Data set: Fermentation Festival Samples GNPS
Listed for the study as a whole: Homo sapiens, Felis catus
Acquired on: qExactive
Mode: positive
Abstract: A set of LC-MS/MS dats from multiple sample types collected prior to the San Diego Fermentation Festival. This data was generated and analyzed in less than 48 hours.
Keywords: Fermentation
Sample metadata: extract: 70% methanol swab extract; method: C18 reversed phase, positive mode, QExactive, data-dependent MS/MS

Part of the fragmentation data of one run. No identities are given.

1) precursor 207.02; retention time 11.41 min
strong (>30%): 115.9642
medium (5-30%): 133.9745 184.0015 165.9909 116.9718 192.1465

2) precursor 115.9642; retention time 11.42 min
strong (>30%): 115.9643
medium (5-30%): 101.8026 104.2421

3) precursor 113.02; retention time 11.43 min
strong (>30%): 113.0903 113.1073 113.0712
medium (5-30%): 113.0600 113.0836
weak (<5%): 112.9654

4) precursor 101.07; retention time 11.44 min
strong (>30%): 101.0713 101.0348
medium (5-30%): 101.1077 101.0791

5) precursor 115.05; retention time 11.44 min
strong (>30%): 115.0503
medium (5-30%): 101.1231

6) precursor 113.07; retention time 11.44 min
strong (>30%): 113.0903 113.1074 113.0712
medium (5-30%): 113.0599 113.0836

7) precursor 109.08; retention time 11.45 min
strong (>30%): 109.0762
medium (5-30%): 109.1012

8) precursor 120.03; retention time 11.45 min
strong (>30%): 105.0701
medium (5-30%): 115.9643

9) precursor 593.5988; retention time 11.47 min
strong (>30%): 310.3097
medium (5-30%): 309.3256 327.3358

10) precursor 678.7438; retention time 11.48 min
strong (>30%): 482.5282 524.5745 254.2837 520.5805 282.3140 464.5194
medium (5-30%): 268.2993 310.3461 506.5638 548.6103 510.5587 492.5507 466.5304 286.3098

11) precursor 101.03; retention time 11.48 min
strong (>30%): 101.0713 101.0349
medium (5-30%): 101.1077

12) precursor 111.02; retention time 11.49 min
strong (>30%): 111.0919
weak (<5%): 110.0714 111.0673 111.0444 111.0556

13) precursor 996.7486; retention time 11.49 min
strong (>30%): 229.0012 601.4854 433.2985 325.0762 409.1699 147.1198 209.0472 293.1402
medium (5-30%): 339.0927 213.0061 267.0892 214.9852 379.2500 297.1007

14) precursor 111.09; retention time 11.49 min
strong (>30%): 111.0918
weak (<5%): 102.9565

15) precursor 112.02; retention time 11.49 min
strong (>30%): 100.9572

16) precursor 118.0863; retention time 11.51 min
strong (>30%): 118.0863 100.1124
weak (<5%): 101.0600

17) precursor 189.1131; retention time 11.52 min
strong (>30%): 189.1132 148.0867 107.0606

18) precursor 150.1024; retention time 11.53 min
strong (>30%): 150.1021
medium (5-30%): 109.0763 110.0839 133.0757
weak (<5%): 107.0731 122.9643 123.0914 119.0852

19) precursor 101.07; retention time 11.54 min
strong (>30%): 101.0712

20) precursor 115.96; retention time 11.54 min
strong (>30%): 110.9586 113.9639

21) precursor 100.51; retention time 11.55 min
strong (>30%): 100.0760 100.9570 100.1124
medium (5-30%): 100.5102

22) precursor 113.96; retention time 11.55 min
strong (>30%): 113.9638
medium (5-30%): 100.0061 108.9584
weak (<5%): 104.9542

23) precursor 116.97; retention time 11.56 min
strong (>30%): 116.9721 113.9639
medium (5-30%): 100.1123
weak (<5%): 115.0538

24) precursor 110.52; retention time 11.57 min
strong (>30%): 102.9566

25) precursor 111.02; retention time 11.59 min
strong (>30%): 111.0807 111.0666 111.0444 111.0915 111.0552

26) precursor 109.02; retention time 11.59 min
strong (>30%): 109.0763 109.1015 109.0649

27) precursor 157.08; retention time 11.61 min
strong (>30%): 115.9643
medium (5-30%): 157.0836 133.9760 126.9554 133.9502

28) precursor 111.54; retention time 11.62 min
strong (>30%): 100.9572 100.0139
medium (5-30%): 104.9520 107.0124

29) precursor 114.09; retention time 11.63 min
strong (>30%): 114.0914
weak (<5%): 112.1914 108.9584

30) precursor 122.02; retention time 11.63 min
strong (>30%): 122.0192 116.9663
weak (<5%): 104.0091

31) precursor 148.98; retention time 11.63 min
strong (>30%): 148.9768 130.9663 105.0336 121.0285 107.9506
medium (5-30%): 125.9609 131.0489 121.9662 121.0393 121.1015
weak (<5%): 115.9706

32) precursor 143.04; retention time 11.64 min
strong (>30%): 120.0237
medium (5-30%): 101.0712 114.9653 113.9638 102.0133 101.9501 118.9675 119.9605
weak (<5%): 132.9755

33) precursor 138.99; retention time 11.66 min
strong (>30%): 115.9703 116.9721 113.9638
medium (5-30%): 121.0285 121.1013 121.0395 131.9740

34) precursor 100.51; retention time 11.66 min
strong (>30%): 100.0760
weak (<5%): 100.9572 100.1122

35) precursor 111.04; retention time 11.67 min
strong (>30%): 106.0148 103.0811 102.9568

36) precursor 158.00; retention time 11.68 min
strong (>30%): 125.0025 106.9922
medium (5-30%): 111.9685

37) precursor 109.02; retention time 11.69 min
strong (>30%): 107.0491

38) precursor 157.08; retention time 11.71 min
strong (>30%): 126.9554 115.9645 133.9500 157.0836 144.9659
medium (5-30%): 151.9601 105.9553 123.9656 133.9739 142.9780 113.9641 139.1116
weak (<5%): 111.1169

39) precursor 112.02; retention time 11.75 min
strong (>30%): 107.0127

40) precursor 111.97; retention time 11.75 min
strong (>30%): 111.9683
medium (5-30%): 106.9634

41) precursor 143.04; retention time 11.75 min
strong (>30%): 120.0237
medium (5-30%): 114.9662 102.0132 113.9639 117.9660 132.9758
weak (<5%): 116.9661 125.0964

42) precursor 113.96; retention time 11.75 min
strong (>30%): 113.9638
weak (<5%): 108.2427 108.9585 107.3182

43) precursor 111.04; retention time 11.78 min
strong (>30%): 106.0156

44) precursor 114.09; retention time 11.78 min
strong (>30%): 114.0914
medium (5-30%): 108.9585

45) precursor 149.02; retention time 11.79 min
strong (>30%): 149.0232 130.9663
medium (5-30%): 107.9506 105.0337 125.9610 121.0285 115.9701
weak (<5%): 131.0495 121.1013 138.9858

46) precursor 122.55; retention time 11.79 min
strong (>30%): 116.9663 117.9662
weak (<5%): 105.0337

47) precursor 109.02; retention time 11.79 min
strong (>30%): 107.0496 103.9790

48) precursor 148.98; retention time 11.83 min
strong (>30%): 148.9768 130.9663 105.0337 107.9506
medium (5-30%): 121.0283 125.9610 115.9703 131.0488 138.9854 121.1011

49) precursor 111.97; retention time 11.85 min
strong (>30%): 111.9685
medium (5-30%): 106.9632

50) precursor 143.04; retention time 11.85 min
strong (>30%): 120.0236 114.9657
medium (5-30%): 113.9638 102.0133 117.9663 132.9757 116.9658 118.9620 125.0965

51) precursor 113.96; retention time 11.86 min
strong (>30%): 113.9638
weak (<5%): 108.9585

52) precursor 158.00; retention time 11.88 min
strong (>30%): 125.0025 106.9922
medium (5-30%): 111.9685 158.0033

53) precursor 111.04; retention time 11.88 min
strong (>30%): 111.0806 111.0442
weak (<5%): 111.1356

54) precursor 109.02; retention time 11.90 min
strong (>30%): 107.0858

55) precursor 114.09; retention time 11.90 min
strong (>30%): 114.0914
medium (5-30%): 108.9583

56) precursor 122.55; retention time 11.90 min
strong (>30%): 116.9663 117.9662

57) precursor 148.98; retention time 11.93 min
strong (>30%): 148.9768 130.9663 105.0337 121.0285 107.9506
medium (5-30%): 125.9609 115.9701 131.0492 138.9857 121.1012

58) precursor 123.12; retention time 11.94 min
strong (>30%): 117.9661 123.1169
medium (5-30%): 116.9662 105.0338 100.0246
weak (<5%): 105.0702

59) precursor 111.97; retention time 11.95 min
strong (>30%): 111.9683
medium (5-30%): 106.9629

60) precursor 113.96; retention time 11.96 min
strong (>30%): 113.9638
weak (<5%): 108.9584

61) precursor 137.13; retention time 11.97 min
strong (>30%): 137.1323 109.0651
medium (5-30%): 109.1012 114.9710

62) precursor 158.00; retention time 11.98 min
strong (>30%): 125.0025 106.9921
medium (5-30%): 111.9685
weak (<5%): 158.0033

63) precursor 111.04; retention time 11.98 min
strong (>30%): 101.8697

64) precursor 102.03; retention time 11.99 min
strong (>30%): 102.0916 102.1278
medium (5-30%): 102.0132

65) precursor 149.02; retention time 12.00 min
strong (>30%): 149.0231
medium (5-30%): 130.9663 105.0337 121.0285 107.9507 125.9609 115.9702 131.0490
weak (<5%): 138.9857 121.1013

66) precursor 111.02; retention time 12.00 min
strong (>30%): 111.0806 111.0442
